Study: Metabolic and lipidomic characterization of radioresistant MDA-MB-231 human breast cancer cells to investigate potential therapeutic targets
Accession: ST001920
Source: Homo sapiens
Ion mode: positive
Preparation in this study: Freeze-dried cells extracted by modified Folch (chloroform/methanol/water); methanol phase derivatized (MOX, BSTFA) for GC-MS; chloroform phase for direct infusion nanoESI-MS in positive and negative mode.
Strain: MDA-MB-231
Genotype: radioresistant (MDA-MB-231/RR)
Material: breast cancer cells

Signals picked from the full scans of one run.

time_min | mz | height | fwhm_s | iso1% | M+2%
1.97 | 1068.4 | 1.9e4 | 2 | - | -
1.97 | 957.5 | 1.9e4 | 1 | - | -
1.97 | 734.6 | 2.5e4 | 6 | - | -
1.97 | 814.2 | 2.4e4 | 2 | - | -
1.97 | 897.1 | 2.2e4 | 4 | - | -
1.97 | 1043.1 | 2.0e4 | 3 | - | -
1.97 | 693.9 | 2.0e4 | 1 | - | -
1.97 | 624.6 | 2.2e4 | 2 | - | -
1.97 | 897.5 | 1.9e4 | 1 | - | -
1.98 | 594.7 | 3.8e4 | 1 | - | -
1.98 | 799.1 | 3.1e4 | 1 | - | -
1.98 | 774.8 | 2.4e4 | 1 | - | -
1.98 | 1034.5 | 3.2e4 | 1 | - | -
1.98 | 894.3 | 2.4e4 | 5 | - | -
1.98 | 587.2 | 2.3e4 | 5 | - | -
1.98 | 806.3 | 2.0e4 | 2 | - | -
1.99 | 983.6 | 2.2e4 | 1 | - | -
1.99 | 626.9 | 3.2e4 | 6 | - | -
1.99 | 776.9 | 1.9e4 | 4 | - | -
1.99 | 1037.2 | 2.4e4 | 7 | - | -
